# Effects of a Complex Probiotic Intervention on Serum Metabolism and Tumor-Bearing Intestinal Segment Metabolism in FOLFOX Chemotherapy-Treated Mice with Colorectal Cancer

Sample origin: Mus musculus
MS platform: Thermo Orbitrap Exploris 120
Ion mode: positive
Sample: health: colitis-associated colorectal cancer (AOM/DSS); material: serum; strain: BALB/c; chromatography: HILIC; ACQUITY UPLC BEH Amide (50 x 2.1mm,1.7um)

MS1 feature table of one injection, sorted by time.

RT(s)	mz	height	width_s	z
68	331.205	9.5e4	6	-
68	394.228	8.3e4	3	-
68	276.196	7.4e4	3	-
68	226.180	6.2e4	6	-
68	216.077	6.1e4	6	-
68	348.275	6.1e4	8	-
68	75.094	5.7e4	4	-
69	129.066	1.5e6	26	1
69	267.059	4.4e5	3	-
69	308.085	3.5e5	3	-
69	127.098	2.3e5	16	-
69	510.356	2.1e5	14	-
69	213.077	1.9e5	28	-
69	337.143	1.9e5	33	-
69	231.088	1.8e5	21	-
69	165.066	1.7e5	13	-
69	89.035	1.0e5	9	-
69	98.919	8.3e4	5	-
69	364.142	8.0e4	7	-
69	397.161	7.4e4	3	-
69	362.196	6.3e4	8	-
69	154.061	2.7e6	5	1
69	286.103	2.3e6	5	1
69	335.222	8.6e5	7	1
69	317.211	3.9e5	8	-
69	112.051	3.8e5	5	-
69	96.922	2.7e5	6	-
69	80.948	1.3e5	37	-
69	139.112	9.5e4	5	-
69	299.200	9.3e4	5	-
69	212.093	7.6e4	7	-
70	363.217	9.2e5	7	1
70	79.230	5.2e5	3	-
70	79.008	4.6e5	3	-
70	79.452	4.0e5	3	-
70	498.325	1.8e5	9	-
70	150.076	1.7e5	8	-
70	114.893	1.4e5	6	-
70	410.326	1.3e5	4	-
70	754.926	1.1e5	3	-
70	210.134	9.2e4	3	-
70	307.973	8.7e4	3	-
71	245.077	1.5e6	5	1
71	733.997	1.3e6	19	-
71	257.113	9.4e5	5	1
71	741.099	6.3e5	13	-
71	343.263	4.1e5	11	-
71	737.104	2.7e5	14	-
71	290.002	2.3e5	18	-
71	156.984	1.9e5	12	-
71	98.071	1.8e5	38	-
71	169.061	1.7e5	34	-
71	357.279	1.7e5	5	-
71	262.103	1.5e5	3	-
71	347.000	1.5e5	18	-
71	207.072	1.2e5	9	-
71	396.311	1.1e5	6	-
71	740.087	1.1e5	4	-
71	738.088	1.0e5	3	-
71	454.294	9.2e4	5	-
71	801.687	9.2e4	12	-
71	315.076	8.6e4	4	-
71	732.000	1.1e6	17	-
71	737.990	6.4e5	15	-
71	743.096	5.4e5	14	-
71	739.102	4.8e5	12	-
71	716.025	4.6e5	21	-
71	720.019	4.3e5	22	-
71	745.093	2.6e5	13	-
71	362.974	1.8e5	18	-
71	197.973	1.7e5	15	-
71	291.999	1.5e5	21	-
71	288.005	1.5e5	18	-
71	313.078	1.5e5	7	-
71	741.985	1.1e5	4	-
71	115.957	1.0e5	5	-
71	615.488	9.9e4	17	-
72	735.993	1.1e6	17	-
72	730.003	6.4e5	16	-
72	718.022	5.1e5	22	-
72	356.982	3.0e5	12	-
72	366.081	2.4e5	13	-
72	181.999	2.0e5	19	-
72	91.966	1.8e5	16	-
72	728.005	1.7e5	14	-
72	305.976	1.5e5	5	-
72	882.544	1.5e5	15	-
72	205.075	1.2e5	7	-
73	358.980	4.4e5	17	-
73	234.040	3.4e5	18	-
73	194.070	1.7e5	20	-
73	884.537	1.6e5	6	1
73	484.436	1.0e5	7	-
73	341.044	4.9e5	13	-
73	417.555	3.7e5	19	-
73	183.035	2.9e5	13	-
73	739.988	2.8e5	17	-
73	196.067	1.7e5	16	-
73	97.028	1.7e5	6	-
73	363.553	1.7e5	5	-
73	284.047	1.3e5	19	-
73	747.090	1.2e5	11	-
73	512.415	9.9e4	19	-
74	499.057	2.5e6	21	-
74	393.050	2.0e6	21	-
74	497.060	1.9e6	21	1
74	115.050	1.7e6	6	-
74	395.047	1.1e6	21	-
74	662.061	8.9e5	21	-
74	78.786	8.8e5	5	-
74	503.051	8.6e5	23	-
74	982.077	6.3e5	19	-
74	360.977	4.1e5	13	-
74	1117.581	3.5e5	15	1
74	211.071	3.3e5	4	-
74	229.082	3.2e5	5	-
74	685.204	2.8e5	60	-
74	611.053	2.7e5	17	-
74	869.080	2.6e5	19	-
74	711.569	2.3e5	11	-
74	366.549	1.9e5	18	-
74	654.072	1.9e5	17	-
74	310.550	1.7e5	16	-
74	997.748	1.5e5	18	-
74	564.522	1.5e5	10	-
74	452.395	1.2e5	38	-
74	886.092	1.0e5	4	-
74	710.569	1.0e5	3	-
74	565.521	1.0e5	7	-
75	552.060	2.8e6	16	-
75	553.059	2.7e6	15	-
75	716.062	2.5e6	18	-
75	874.074	2.4e6	16	1
75	872.076	2.2e6	16	-
75	551.062	2.2e6	13	-
75	873.075	2.1e6	17	-
75	247.092	2.1e6	5	1
75	391.053	2.0e6	23	-
75	79.230	2.0e6	14	-
75	79.008	1.7e6	15	-
75	819.073	1.6e6	17	-
75	550.063	1.6e6	13	-
75	871.078	1.4e6	15	-
75	344.041	1.3e6	17	-
75	289.041	1.2e6	23	-
75	79.674	9.0e5	7	-
75	656.069	8.2e5	15	-
75	339.047	8.0e5	14	-
75	878.068	6.7e5	12	1
75	447.051	6.2e5	13	-
75	1111.590	5.8e5	9	1
75	1033.083	5.3e5	17	1
75	978.084	5.1e5	15	-
75	610.184	5.1e5	68	1
75	549.065	4.4e5	9	-
75	420.551	4.2e5	9	-
75	1031.087	3.6e5	16	1
75	79.896	3.6e5	20	-
75	875.572	3.1e5	15	-
75	449.048	2.9e5	13	-
75	553.559	2.6e5	12	-
75	471.557	2.6e5	12	-
75	421.549	2.5e5	10	-
75	291.038	2.5e5	20	-
75	712.568	2.5e5	6	-
75	392.051	2.4e5	7	-
75	365.550	2.3e5	14	-
75	74.098	2.3e5	8	-
75	554.558	2.2e5	13	-
75	562.525	2.1e5	7	-
75	551.561	2.1e5	12	-
75	877.567	2.0e5	13	-
75	473.554	1.9e5	21	-
75	999.744	1.9e5	13	-
75	105.090	1.9e5	14	-
75	1085.420	1.8e5	3	-
75	132.899	1.8e5	18	-
75	536.165	1.8e5	36	-
75	199.970	1.7e5	13	-
75	1109.593	1.6e5	21	-
75	1029.090	1.6e5	13	-
75	178.041	1.6e5	16	-
75	976.086	1.5e5	9	-
75	474.552	1.5e5	6	-
75	722.534	1.5e5	8	-
75	870.578	1.4e5	11	-
75	813.082	1.4e5	11	-
75	97.120	9.9e4	7	-
75	721.055	2.4e6	19	1
75	554.057	2.3e6	17	1
75	181.038	2.3e6	19	-
75	1188.100	1.8e6	17	1
75	501.054	1.7e6	21	-
75	79.452	1.6e6	17	-
75	442.060	1.6e6	20	-
75	607.060	1.3e6	16	1
75	605.062	1.2e6	17	1
75	817.076	1.1e6	17	1
75	495.063	7.1e5	18	-
75	603.065	6.3e5	17	-
